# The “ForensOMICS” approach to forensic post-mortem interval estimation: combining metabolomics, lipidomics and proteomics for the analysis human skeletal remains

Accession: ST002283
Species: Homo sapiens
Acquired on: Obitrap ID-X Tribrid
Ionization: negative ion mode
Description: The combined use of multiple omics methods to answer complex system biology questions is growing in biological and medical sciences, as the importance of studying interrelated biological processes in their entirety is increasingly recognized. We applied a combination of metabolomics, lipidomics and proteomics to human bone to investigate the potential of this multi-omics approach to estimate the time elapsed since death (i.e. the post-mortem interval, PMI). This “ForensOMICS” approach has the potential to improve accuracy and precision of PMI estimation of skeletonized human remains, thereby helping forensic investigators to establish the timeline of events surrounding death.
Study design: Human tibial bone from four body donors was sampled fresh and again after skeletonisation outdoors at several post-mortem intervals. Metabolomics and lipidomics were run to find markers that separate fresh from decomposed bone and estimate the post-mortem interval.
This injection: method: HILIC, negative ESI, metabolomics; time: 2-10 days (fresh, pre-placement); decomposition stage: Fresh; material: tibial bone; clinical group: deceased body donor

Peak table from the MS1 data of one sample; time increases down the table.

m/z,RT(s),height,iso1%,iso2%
683.544,418,7.0e4,46,-
783.573,418,6.0e4,41,-
753.586,418,5.7e4,67,-
810.566,418,5.7e4,-,-
970.687,418,4.3e4,-,-
965.540,418,4.1e4,-,-
679.513,418,3.7e4,-,-
631.345,418,3.5e4,-,-
755.460,418,3.3e4,-,-
483.326,419,7.4e4,-,-
923.676,419,5.4e4,-,-
1018.683,420,3.4e4,-,-
811.627,420,5.3e4,-,-
858.644,420,5.2e4,-,-
930.699,420,3.6e4,-,-
825.606,421,1.5e5,-,-
789.586,421,1.2e5,-,-
790.554,421,7.6e4,70,-
857.646,421,4.2e4,-,-
924.681,421,3.7e4,-,-
877.552,421,3.8e4,-,-
488.321,421,3.6e4,-,-
831.597,421,3.1e4,-,-
905.628,422,5.8e4,-,-
1017.680,422,5.5e4,-,-
873.644,422,3.2e4,-,-
809.575,422,8.4e4,-,-
969.695,422,4.7e4,-,-
1049.745,422,3.1e4,-,-
777.586,423,1.6e5,54,-
875.618,423,1.2e5,56,-
772.374,423,1.2e5,69,35
730.328,423,7.2e4,-,-
847.587,423,6.7e4,44,-
829.617,423,6.0e4,-,-
885.658,423,5.5e4,-,-
605.334,423,4.7e4,-,-
878.552,423,3.8e4,-,-
755.351,423,3.7e4,-,-
446.261,423,3.3e4,-,-
681.529,424,1.2e5,48,-
775.596,424,4.4e4,56,-
920.601,424,3.5e4,-,-
845.415,424,3.2e4,-,-
491.248,425,3.9e4,-,-
830.620,425,3.2e4,-,-
648.368,425,1.1e5,-,-
675.388,425,9.3e4,47,-
941.590,425,6.5e4,57,-
650.367,425,6.0e4,-,-
606.508,425,5.6e4,51,-
869.620,425,4.7e4,-,-
935.572,425,3.7e4,-,-
839.618,425,3.6e4,-,-
994.678,425,3.6e4,-,-
932.646,425,3.3e4,-,-
909.662,426,1.7e5,-,-
996.698,426,1.4e5,-,-
901.635,426,1.1e5,-,-
969.680,426,1.0e5,-,-
861.603,426,7.7e4,-,-
804.604,426,7.3e4,-,-
411.268,426,5.9e4,-,-
561.302,426,5.3e4,-,-
835.588,426,4.7e4,-,-
586.324,426,4.5e4,-,-
755.543,426,4.0e4,-,-
1009.695,426,3.9e4,-,-
811.588,426,3.2e4,-,-
556.492,426,1.1e5,37,-
1013.701,426,9.5e4,-,-
841.592,426,8.8e4,-,-
546.464,426,7.7e4,-,-
1043.697,426,5.4e4,-,-
696.545,426,5.2e4,-,-
573.482,426,4.7e4,-,-
739.534,426,4.4e4,-,-
817.576,426,3.5e4,-,-
1137.889,426,3.4e4,-,-
1009.577,426,3.1e4,-,-
868.612,427,7.5e4,-,-
438.287,427,6.5e4,-,-
815.574,427,6.2e4,-,-
596.479,427,4.2e4,-,-
1046.713,427,3.3e4,-,-
877.590,427,3.2e4,-,-
931.685,428,1.3e5,62,-
971.690,428,1.3e5,51,-
699.539,428,1.1e5,55,-
842.596,428,1.0e5,45,-
761.516,428,1.0e5,67,-
883.646,428,8.2e4,82,-
534.282,428,7.9e4,-,-
1031.736,428,7.8e4,67,-
967.687,428,7.8e4,-,-
477.268,428,7.7e4,-,-
582.878,428,6.7e4,-,-
1011.704,428,6.7e4,68,-
929.672,428,6.4e4,48,-
882.631,428,6.4e4,-,-
716.529,428,5.9e4,-,-
934.661,428,5.1e4,-,-
1047.728,428,4.8e4,80,-
377.243,428,4.6e4,-,-
451.268,428,4.3e4,-,-
1096.694,428,3.4e4,-,-
955.692,428,1.7e5,75,97
925.651,428,1.7e5,83,69
753.547,428,1.3e5,-,-
910.666,428,1.2e5,-,-
452.921,428,1.2e5,-,-
681.505,428,1.1e5,48,47
1016.720,428,9.9e4,91,67
947.675,428,9.3e4,-,-
745.560,428,8.6e4,-,-
1055.748,428,8.2e4,61,66
1014.704,428,7.3e4,98,-
855.610,428,7.2e4,57,-
689.511,428,6.6e4,-,-
912.678,428,6.2e4,-,-
970.685,428,5.9e4,-,-
902.641,428,5.6e4,-,-
377.299,428,4.7e4,-,-
404.289,428,4.5e4,-,-
952.713,428,4.5e4,-,-
362.939,428,4.5e4,-,-
1151.904,428,4.4e4,84,-
460.308,428,4.1e4,-,-
531.348,428,3.8e4,-,-
616.505,428,3.7e4,-,-
536.279,428,3.7e4,-,-
840.565,428,3.7e4,-,-
906.630,428,3.3e4,-,-
984.736,429,1.7e5,48,-
1039.760,429,1.4e5,92,-
1022.714,429,1.2e5,-,-
867.652,429,1.1e5,57,-
421.297,429,1.1e5,31,-
907.685,429,9.8e4,47,-
795.592,429,8.9e4,-,-
570.337,429,7.6e4,48,-
955.606,429,6.8e4,62,-
812.580,429,6.3e4,-,-
775.532,429,6.1e4,41,-
875.658,429,5.9e4,61,-
1030.731,429,5.9e4,-,-
559.305,429,5.0e4,-,-
1017.577,429,4.4e4,-,-
949.588,429,3.9e4,-,-
1067.716,429,3.7e4,-,-
472.239,429,3.5e4,-,-
878.595,429,3.4e4,-,-
1038.705,429,3.3e4,-,-
1027.698,429,3.3e4,98,-
625.448,429,3.2e4,-,-
1010.698,429,3.2e4,-,-
978.686,429,1.7e5,-,-
530.368,429,1.5e5,-,-
865.637,429,1.4e5,57,-
384.933,429,1.2e5,-,-
431.190,429,1.2e5,31,-
894.671,429,1.0e5,-,-
993.704,429,8.3e4,54,-
440.887,429,7.2e4,-,-
508.874,429,7.0e4,-,-
649.371,429,6.1e4,-,-
445.219,429,5.8e4,-,-
1059.728,429,5.4e4,-,-
527.288,429,5.4e4,55,-
626.534,429,4.6e4,-,-
1068.721,429,4.4e4,-,-
1014.746,429,4.4e4,-,-
781.571,429,4.0e4,-,-
967.605,429,4.0e4,67,-
617.509,429,3.8e4,-,-
1082.769,429,3.6e4,-,-
436.875,429,3.4e4,-,-
762.562,429,3.3e4,-,-
881.628,430,8.6e4,-,-
786.562,430,7.3e4,53,-
801.548,430,7.2e4,58,-
600.518,430,4.4e4,-,-
722.511,431,7.6e4,45,-
872.665,431,3.1e4,-,-
913.635,432,1.2e5,-,-
1030.685,432,4.9e4,67,-
981.623,432,4.5e4,41,-
668.516,432,3.3e4,-,-
854.591,432,3.2e4,-,-
768.568,433,4.1e4,-,-
831.559,433,3.2e4,-,-
914.639,434,6.9e4,-,-
731.329,434,4.3e4,-,-
1017.750,434,3.7e4,-,-
781.616,434,1.6e5,60,-
920.689,434,1.4e5,-,-
1065.777,434,1.3e5,-,-
919.600,434,5.1e4,57,-
932.716,434,4.5e4,-,-
684.338,434,4.2e4,-,-
